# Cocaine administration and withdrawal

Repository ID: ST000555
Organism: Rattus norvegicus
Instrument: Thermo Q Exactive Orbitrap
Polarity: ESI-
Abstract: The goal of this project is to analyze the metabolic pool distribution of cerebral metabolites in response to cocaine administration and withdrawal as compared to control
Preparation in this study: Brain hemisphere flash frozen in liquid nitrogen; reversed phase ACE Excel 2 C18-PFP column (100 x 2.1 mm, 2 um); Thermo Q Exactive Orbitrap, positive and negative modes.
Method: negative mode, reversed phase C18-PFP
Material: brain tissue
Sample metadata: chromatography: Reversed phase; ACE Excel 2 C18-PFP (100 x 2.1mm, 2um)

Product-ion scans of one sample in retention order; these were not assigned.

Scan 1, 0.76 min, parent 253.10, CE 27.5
strong (>30%): 101.00 118.99 143.00 160.93 178.95
medium (5-30%): 86.99 88.89 91.06 112.98 130.95 148.93 150.86
weak (<5%): 106.49 125.00

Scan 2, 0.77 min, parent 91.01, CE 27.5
strong (>30%): 91.04
weak (<5%): 59.05 70.94 89.07

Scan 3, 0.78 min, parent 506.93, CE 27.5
strong (>30%): 253.00

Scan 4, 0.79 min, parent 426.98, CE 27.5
strong (>30%): 173.16
weak (<5%): 131.07

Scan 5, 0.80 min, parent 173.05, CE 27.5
strong (>30%): 131.02 173.01
medium (5-30%): 155.05
weak (<5%): 112.97 129.00

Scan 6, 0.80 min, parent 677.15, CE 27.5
strong (>30%): 340.99 503.04
medium (5-30%): 424.90
weak (<5%): 221.08 280.92 323.11 383.13 484.91

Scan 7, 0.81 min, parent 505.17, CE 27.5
strong (>30%): 178.99 324.16 340.98 341.95
medium (5-30%): 161.04 179.99 221.00 222.12 323.04 325.14 343.07 424.98 425.94 443.94 486.00
weak (<5%): 162.01 250.46 251.49 263.01 264.06 280.93 281.86 382.97 384.17 426.88 443.06

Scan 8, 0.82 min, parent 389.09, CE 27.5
strong (>30%): 164.93 285.05 372.04
medium (5-30%): 328.03

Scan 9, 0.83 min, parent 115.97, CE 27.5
strong (>30%): 116.07

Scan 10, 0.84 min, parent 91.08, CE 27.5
strong (>30%): 90.92
medium (5-30%): 58.96 70.93
weak (<5%): 89.03

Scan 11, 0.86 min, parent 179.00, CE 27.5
strong (>30%): 178.94
medium (5-30%): 136.01
weak (<5%): 134.84 137.05 151.09 160.98

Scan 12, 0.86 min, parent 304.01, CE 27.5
strong (>30%): 224.01
medium (5-30%): 110.04 225.01
weak (<5%): 149.04 178.05 180.08 222.02 260.00

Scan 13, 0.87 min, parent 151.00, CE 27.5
strong (>30%): 150.99
weak (<5%): 107.88

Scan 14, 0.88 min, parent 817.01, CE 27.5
strong (>30%): 503.13 664.95
medium (5-30%): 323.15 340.86 545.29 586.99 604.88
weak (<5%): 424.94 502.44

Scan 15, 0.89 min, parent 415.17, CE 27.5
strong (>30%): 179.09 253.05 261.98
medium (5-30%): 130.99 142.96 160.96 178.45 221.00 235.11 262.99 280.91
weak (<5%): 119.01 148.87 185.00 219.06 322.94 341.08 354.97

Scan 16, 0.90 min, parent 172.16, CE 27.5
strong (>30%): 129.90 153.98
medium (5-30%): 85.95 109.94 111.99 126.18 127.20 127.99 131.03 153.23 154.98 172.14
weak (<5%): 110.78 129.00 156.05

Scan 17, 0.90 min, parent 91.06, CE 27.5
strong (>30%): 91.03
medium (5-30%): 58.94 71.00
weak (<5%): 88.99

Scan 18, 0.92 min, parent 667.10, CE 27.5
strong (>30%): 341.01 383.07 503.01 504.09
medium (5-30%): 221.04 280.90 323.06 341.96 384.18 424.86 425.90 442.79 485.15 486.13 545.24 546.26 587.07 588.13 604.93 606.02
weak (<5%): 222.08 262.94 282.06 324.18 412.78 443.88 647.06 648.00

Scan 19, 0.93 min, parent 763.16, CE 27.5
strong (>30%): 341.02 346.20 383.16 502.95 545.27 587.20 665.19 745.19
medium (5-30%): 323.24 340.37 347.23 424.58 442.97 546.35 601.20 604.82 666.19 746.42
weak (<5%): 250.82 279.90 280.87 342.16 425.30 485.14 703.23

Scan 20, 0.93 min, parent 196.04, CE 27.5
strong (>30%): 134.94 151.98 178.98
medium (5-30%): 78.91 134.05 177.02
weak (<5%): 71.98 128.96 153.11 153.94 164.99 179.94

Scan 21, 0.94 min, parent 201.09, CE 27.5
strong (>30%): 156.00
weak (<5%): 113.91

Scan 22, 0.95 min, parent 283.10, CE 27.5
strong (>30%): 150.91
weak (<5%): 152.01

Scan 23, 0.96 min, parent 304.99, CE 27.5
strong (>30%): 110.98

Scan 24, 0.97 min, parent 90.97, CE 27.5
strong (>30%): 90.91
medium (5-30%): 58.96 70.96
weak (<5%): 88.89

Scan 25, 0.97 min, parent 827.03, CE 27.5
strong (>30%): 323.05 502.96 587.17 664.94 749.13
medium (5-30%): 340.99 545.20 604.80 707.31 766.88 809.12
weak (<5%): 424.84 443.22 586.53 664.33

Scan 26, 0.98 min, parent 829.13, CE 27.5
strong (>30%): 322.98 502.96 665.09 666.11
medium (5-30%): 324.09 341.00 504.07 545.24 587.04 588.04 604.92 606.00 707.20 708.32 749.10 750.22 766.97
weak (<5%): 442.90 502.12 546.31 767.97 809.09

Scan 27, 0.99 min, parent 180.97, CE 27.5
strong (>30%): 137.94 180.94
weak (<5%): 121.93 136.79 138.99

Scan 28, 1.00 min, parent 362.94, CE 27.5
strong (>30%): 180.99

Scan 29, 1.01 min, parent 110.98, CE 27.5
strong (>30%): 110.89

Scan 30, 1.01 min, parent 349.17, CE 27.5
strong (>30%): 187.05 259.11
weak (<5%): 144.92 167.04 229.13 289.21 313.20 331.16

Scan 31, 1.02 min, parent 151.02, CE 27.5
strong (>30%): 150.91
medium (5-30%): 50.13 100.00

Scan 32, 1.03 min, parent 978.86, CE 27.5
strong (>30%): 664.83 827.15
medium (5-30%): 587.17 749.10 767.15 829.33
weak (<5%): 666.33 708.22

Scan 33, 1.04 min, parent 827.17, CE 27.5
strong (>30%): 503.00 665.08 749.04
medium (5-30%): 341.10 383.21 442.96 485.05 586.92 707.32 766.94
weak (<5%): 323.08 340.48 442.27 545.14 604.89

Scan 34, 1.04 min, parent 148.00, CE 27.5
strong (>30%): 100.02 147.89
medium (5-30%): 128.96
weak (<5%): 71.03 118.94

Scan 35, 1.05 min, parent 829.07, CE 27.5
strong (>30%): 503.00 665.02 666.00
medium (5-30%): 323.09 340.99 442.80 504.11 545.25 586.95 588.01 604.61 707.17 708.21 748.99 750.12 766.98 768.14
weak (<5%): 324.14 383.06 443.89 485.13 502.34 546.30 605.21 606.05

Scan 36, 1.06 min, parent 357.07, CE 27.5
strong (>30%): 277.03
medium (5-30%): 278.16

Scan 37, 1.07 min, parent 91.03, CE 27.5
strong (>30%): 90.98
medium (5-30%): 58.98 71.00
weak (<5%): 88.98

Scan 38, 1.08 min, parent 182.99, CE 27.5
strong (>30%): 164.92

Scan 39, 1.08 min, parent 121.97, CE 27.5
strong (>30%): 121.97
medium (5-30%): 77.97

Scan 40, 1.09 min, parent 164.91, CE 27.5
strong (>30%): 136.89 164.97
weak (<5%): 120.99 137.91 149.05
